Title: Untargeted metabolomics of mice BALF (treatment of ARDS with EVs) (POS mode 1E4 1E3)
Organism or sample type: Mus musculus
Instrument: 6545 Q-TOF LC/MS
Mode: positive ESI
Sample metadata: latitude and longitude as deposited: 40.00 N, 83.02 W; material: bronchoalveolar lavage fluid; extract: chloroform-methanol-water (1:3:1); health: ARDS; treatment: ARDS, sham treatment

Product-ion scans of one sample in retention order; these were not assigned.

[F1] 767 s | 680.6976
# m/z,height %
660.0218,2
665.3607,13
665.6949,17
666.0259,3
672.7958,2
673.6172,2
674.3350,2
677.9795,2
678.6749,2
680.6962,100

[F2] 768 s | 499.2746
# m/z,height %
484.2735,2
490.0265,1
492.0086,1
494.2670,1
494.7753,2
495.0374,3
495.2868,2
495.5319,2
495.7730,2
499.2753,100

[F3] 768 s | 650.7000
# m/z,height %
276.1580,4
380.9025,3
498.5476,3
630.7072,4
631.0436,7
636.0034,2
645.3755,2
647.3250,3
647.8802,4
650.6985,100

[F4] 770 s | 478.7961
# m/z,height %
90.0606,2
133.0843,3
155.1007,2
177.1142,2
199.1275,6
221.1377,4
243.1542,6
265.1663,5
397.2440,2
478.7966,100

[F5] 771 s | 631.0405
# m/z,height %
177.1150,3
188.0973,2
221.1328,3
498.5427,3
513.9104,2
519.9282,1
571.3497,1
616.3448,2
619.8055,1
631.0406,100

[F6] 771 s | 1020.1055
# m/z,height %
926.7685,1
940.2875,1
963.7761,1
989.5912,1
1014.8854,1
1016.9281,1
1017.1935,1
1018.4812,1
1020.1094,100

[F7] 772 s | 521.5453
# m/z,height %
210.1169,2
481.3979,1
505.2784,3
506.3061,2
509.5201,1
510.5262,2
517.2989,3
517.7864,2
518.6944,2
521.5455,100

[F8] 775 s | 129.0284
# m/z,height %
52.9454,11
55.9339,7
56.9417,27
67.0007,7
68.9811,18
70.9825,14
76.9995,18
79.0134,64
94.9868,12
97.0040,100

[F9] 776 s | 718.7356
# m/z,height %
714.3654,1
714.9507,1
715.4114,1
716.5546,1
716.6689,1
716.8722,2
716.9344,2
717.0776,2
717.1567,2
718.7394,100

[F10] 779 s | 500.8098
# m/z,height %
133.0823,3
190.1188,2
199.1248,3
221.1380,4
243.1490,5
279.8421,4
309.1885,3
367.8744,3
420.4204,5
500.8095,100

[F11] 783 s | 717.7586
# m/z,height %
677.5295,3
698.8301,3
711.2156,3
711.4175,4
713.4848,3
714.5455,3
714.6078,3
715.4417,3
716.1510,3
717.7563,100

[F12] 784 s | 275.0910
# m/z,height %
84.9612,100
138.9331,10
180.9215,7
184.9167,19
197.9925,74
210.9972,14
217.0581,14
224.9056,28
224.9746,47
243.1083,18

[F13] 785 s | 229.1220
# m/z,height %
58.9603,66
69.0698,41
82.0727,52
88.9494,81
120.0365,86
120.9564,80
141.0276,100
167.0368,56
178.9827,96
196.9240,57

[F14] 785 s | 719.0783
# m/z,height %
89.0568,2
131.0680,2
409.4518,1
643.3511,1
654.3817,3
680.2759,3
700.0668,1
702.5741,3
713.5129,1
719.0770,100

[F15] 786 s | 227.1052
# m/z,height %
97.1011,87
136.0054,36
163.0732,36
171.1124,46
176.9864,65
182.9505,49
194.9359,61
194.9627,88
197.0331,76
227.1078,100

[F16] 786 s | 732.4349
# m/z,height %
529.3259,2
692.2080,5
700.1843,2
715.0909,5
723.0195,5
727.4131,2
727.6856,5
727.7733,2
730.4757,5
732.4316,100

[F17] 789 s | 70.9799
# m/z,height %
69.9742,2
70.9803,37
71.0043,2
71.0493,100
71.0838,18
71.4089,1

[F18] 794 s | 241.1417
# m/z,height %
79.0536,13
105.0332,70
129.0678,21
139.1101,74
150.9433,18
160.9629,100
191.0452,26
205.0390,13
209.1643,18
223.1770,21

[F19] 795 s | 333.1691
# m/z,height %
58.0628,26
134.9415,11
169.0146,7
254.2100,8
256.9949,17
257.9939,7
269.1341,7
292.2331,9
297.1111,8
333.1668,100

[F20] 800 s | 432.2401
# m/z,height %
69.0316,25
81.0362,5
105.0700,100
121.0641,54
129.0524,13
147.0652,12
380.1248,5

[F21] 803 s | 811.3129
# m/z,height %
105.0684,5
341.8714,4
409.1636,30
425.1390,100
702.8921,5

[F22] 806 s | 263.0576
# m/z,height %
84.9602,100
121.0665,26
142.0430,39
152.9940,45
195.0972,28
199.1125,52
202.9001,27
208.0905,50
219.0192,27
263.0575,45

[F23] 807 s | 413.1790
# m/z,height %
55.0154,8
105.0700,100
186.0598,9
190.9073,8
294.8873,10
314.0579,6
323.8329,6
330.8747,5
349.8258,10
395.1796,5

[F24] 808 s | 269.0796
# m/z,height %
100.1103,52
121.0684,10
121.1024,37
188.0790,100
192.9387,76
204.8902,35
207.0744,16
216.9349,12
236.9466,53
269.0827,70

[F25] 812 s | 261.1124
# m/z,height %
70.0644,76
140.9189,77
152.9522,63
172.9194,76
183.0692,100
198.8723,66
203.0006,50
229.0328,64
234.1857,98
261.1105,74

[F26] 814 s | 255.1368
# m/z,height %
69.0672,51
89.0601,65
98.9802,45
123.0762,34
125.0961,77
151.0714,37
182.9148,100
190.9250,65
209.0828,72
255.1376,43

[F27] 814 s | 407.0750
# m/z,height %
175.0126,31
238.1615,33
239.1974,45
291.1225,36
291.1544,50
314.8101,27
341.0320,34
342.9877,35
347.1837,35
375.2164,100

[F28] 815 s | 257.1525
# m/z,height %
69.0710,24
101.0207,23
115.0746,28
145.1755,26
193.0759,26
207.0298,26
209.0706,36
212.9835,35
227.0942,34
257.1516,100

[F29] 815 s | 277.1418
# m/z,height %
84.9607,3
215.1375,7
233.1518,6
244.9213,5
245.0424,3
245.8687,1
246.0538,2
258.9640,3
259.0318,2
277.1429,100

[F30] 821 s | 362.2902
# m/z,height %
57.0716,16
114.0718,5
114.1017,3
256.2599,8
274.2771,3
282.2601,30
283.2657,5
300.2729,8
318.2803,14
362.2912,100

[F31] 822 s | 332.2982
# m/z,height %
57.0710,6
91.0517,5
256.2653,13
282.2034,4
282.2619,100
300.2726,5
332.2993,100

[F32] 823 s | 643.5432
# m/z,height %
274.2753,21
281.2616,9
282.2604,100
283.2681,17
300.2750,7
326.2657,21
369.2762,11
370.2771,62
581.5244,12
607.5203,72

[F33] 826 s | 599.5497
# m/z,height %
282.2620,100
300.2849,10
326.2887,35
581.5252,4
599.5543,64

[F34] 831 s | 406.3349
# m/z,height %
88.0729,2
212.2335,2
256.2654,4
282.1434,2
300.2899,39
301.2888,3
326.2909,3
344.3012,20
388.3222,9
406.3402,100

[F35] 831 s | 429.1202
# m/z,height %
149.0228,5
193.0507,4
219.0658,5
341.0674,19
385.0928,71
429.1198,100

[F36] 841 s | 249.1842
# m/z,height %
57.0671,78
84.9570,56
86.9566,63
101.0054,45
109.0992,58
121.0275,45
138.9937,51
184.9871,100
202.9115,62
207.0798,52

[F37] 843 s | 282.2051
# m/z,height %
139.9068,21
199.9304,9
204.9057,21
218.9357,7
229.0338,12
230.9704,18
237.1167,11
250.0824,10
250.1715,40
282.2056,100

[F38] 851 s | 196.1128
# m/z,height %
95.0505,6
97.0659,3
122.0282,2
149.9631,5
163.9383,11
164.9275,2
167.0729,8
168.0718,17
178.0320,7
196.1100,100

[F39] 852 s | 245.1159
# m/z,height %
69.0694,24
166.9282,6
171.0801,8
180.9474,28
183.0174,59
183.0458,6
191.1651,66
194.9079,19
212.9250,4
245.1194,100

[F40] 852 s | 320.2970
# m/z,height %
83.0203,3
86.0939,3
169.0462,1
196.1124,3
243.1964,4
253.1694,2
285.1100,1
301.9338,1
303.7465,1
320.2958,100

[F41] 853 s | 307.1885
# m/z,height %
88.9745,10
160.9915,87
205.0177,23
231.9782,7
238.9297,9
243.2124,10
247.1302,7
249.1835,18
251.0244,42
307.1893,100

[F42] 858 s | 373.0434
# m/z,height %
67.0550,100
133.0816,75
152.0434,76
237.0749,87
257.0931,84
286.1775,96
295.1949,87
315.8668,80
316.1464,86
322.8866,87

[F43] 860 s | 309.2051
# m/z,height %
60.0798,2
193.1245,3
217.0005,2
244.9227,2
277.1167,3
277.9817,2
278.0313,3
291.1971,4
293.7416,5
309.2040,100

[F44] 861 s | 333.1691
# m/z,height %
298.2141,3
300.9259,3
301.1321,72
301.1907,4
316.1238,6
333.1692,100

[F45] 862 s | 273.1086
# m/z,height %
84.9589,89
97.0637,31
106.0877,32
114.9675,100
138.9184,31
160.9707,23
181.0885,32
195.0386,63
208.9225,55
210.9857,23

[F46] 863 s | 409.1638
# m/z,height %
104.1064,12
119.0838,26
159.0994,15
211.1264,10
221.9024,13
272.8991,15
293.1670,10
329.1796,11
377.1836,19
409.1645,100

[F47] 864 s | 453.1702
# m/z,height %
64.0069,12
91.0520,6
163.0728,9
295.1018,6
327.1487,10
351.1658,7
352.1564,6
397.1687,5
407.2260,27
453.1693,100

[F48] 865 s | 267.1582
# m/z,height %
57.0676,36
70.0674,26
95.0842,25
123.0800,100
184.7943,30
192.9413,55
202.9836,31
204.9301,73
246.9972,33
250.1784,69

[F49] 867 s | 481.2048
# m/z,height %
178.0659,10
197.0720,7
317.1417,9
347.1240,24
392.0392,6
426.2033,5
435.2064,20
438.8264,8
463.1916,100
481.2027,72

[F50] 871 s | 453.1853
# m/z,height %
109.1021,3
213.0308,3
295.1025,8
319.1120,3
351.1656,7
389.8077,5
397.1672,7
397.9429,4
407.2263,13
453.1888,100

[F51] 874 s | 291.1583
# m/z,height %
191.0302,2
207.1378,2
212.9675,2
258.8968,2
258.9303,3
259.0247,3
259.0722,3
259.9380,2
272.9105,2
291.1580,100

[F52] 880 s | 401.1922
# m/z,height %
81.0185,83
94.0252,13
108.0434,8
122.0569,8
178.1203,7
192.1363,6
221.1756,100
236.1622,23
285.1384,22
401.1909,13

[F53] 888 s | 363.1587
# m/z,height %
132.1022,24
137.1338,9
150.0388,10
166.0325,16
211.1044,13
225.0762,9
306.1471,14
307.1019,10
307.1512,35
363.1601,100

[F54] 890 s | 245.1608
# m/z,height %
55.0539,9
69.0682,7
83.0876,6
96.0884,11
136.1200,11
137.1189,7
165.0400,6
181.1076,100
213.0550,9
213.1378,10

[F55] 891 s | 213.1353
# m/z,height %
67.0527,8
81.0534,11
84.0882,5
109.0860,20
125.0440,9
137.1181,63
153.0045,6
179.0883,8
181.1084,100
199.1178,12

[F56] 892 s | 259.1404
# m/z,height %
99.0778,8
141.1234,6
197.0280,4
226.9655,4
227.0150,8
227.0421,11
227.1132,45
241.0524,4
241.1782,10
259.1414,100

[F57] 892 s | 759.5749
# m/z,height %
159.9977,1
184.0762,7
185.0731,1
195.0009,3
689.2798,2
702.7838,2
710.9890,1
751.2271,1
757.5502,1
759.5735,100

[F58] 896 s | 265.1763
# m/z,height %
170.9645,24
195.0825,28
201.0770,6
265.1791,100

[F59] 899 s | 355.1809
# m/z,height %
83.0866,14
84.9585,23
100.9917,62
109.1001,11
121.0987,12
146.9957,67
201.0814,100
255.0913,44
275.1328,29
355.1780,57

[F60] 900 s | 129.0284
# m/z,height %
55.0033,13
61.9703,6
68.9819,17
76.9972,22
79.0109,12
81.9625,7
84.9594,8
97.0041,100
100.9306,9
109.0257,10
